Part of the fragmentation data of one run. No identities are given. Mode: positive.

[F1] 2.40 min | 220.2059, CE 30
220.2056:999 83.1171:68 57.9624:69

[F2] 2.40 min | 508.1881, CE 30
302.7849:999 68.9148:879 65.9401:803 56.0397:823 55.9555:838

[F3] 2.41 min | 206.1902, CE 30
206.1899:999 203.8713:76 188.1067:134 160.0963:82 128.1462:63 117.8701:72 117.8646:79 111.9052:66 106.8953:73 87.9579:67 61.9931:76

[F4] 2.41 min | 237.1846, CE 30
237.1847:877 163.8924:787 120.8382:756 90.0649:652 69.0632:768 62.0753:999

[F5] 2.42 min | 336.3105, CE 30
332.3936:173 302.7951:299 210.8033:328 210.7926:999 210.7823:266 62.0794:124 57.0705:144

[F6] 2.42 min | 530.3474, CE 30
468.1247:134 434.7081:138 394.0055:139 318.7667:125 302.7994:175 231.2469:115 213.7809:112 211.9551:999 185.0763:158 184.0730:857 61.0922:128 55.9506:107

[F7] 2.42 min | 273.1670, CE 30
273.1664:999 260.9403:159 258.1049:136 84.1159:129 80.0677:148 51.0018:133

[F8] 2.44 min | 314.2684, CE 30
302.8015:199 302.7841:276 299.7920:156 211.1732:231 211.1684:215 211.1556:999 211.1459:212 90.9766:156 62.0618:151

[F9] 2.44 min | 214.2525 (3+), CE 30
577.8762:137 521.2238:168 517.9092:142 425.1179:134 375.3187:132 302.7993:161 295.5032:182 281.6251:134 238.7425:140 214.2525:999 212.0211:132 191.0237:533 168.9754:125 137.7170:128 122.5701:138 120.8428:135 111.4378:129 80.9772:117 77.5821:130 77.3864:134 67.9598:137 63.9700:127 62.8734:116 55.9889:114 51.7081:125 51.6843:124

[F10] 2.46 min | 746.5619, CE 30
725.5223:356 587.8444:368 390.2586:266 302.7872:376 292.2405:291 238.2402:287 157.9218:277 133.0857:601 123.8731:270 89.0601:999 61.9895:418

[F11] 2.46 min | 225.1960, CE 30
225.1957:999 100.1124:257 95.0858:202 65.0768:170 63.9499:181 50.8944:136

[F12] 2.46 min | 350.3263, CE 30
305.0805:427 302.7955:999 215.2018:575 212.2038:702 212.1793:458 203.9447:403 160.8424:435 120.9430:433 53.9525:434

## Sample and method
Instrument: Thermo Q Exactive HF-X Orbitrap
Method: data-dependent MS2, positive mode
Run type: pooled QC
This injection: material: Hep3B Cells; chromatography: Reversed phase; Thermo Accucore C30 (150 x 2.1mm,2.6um)
Data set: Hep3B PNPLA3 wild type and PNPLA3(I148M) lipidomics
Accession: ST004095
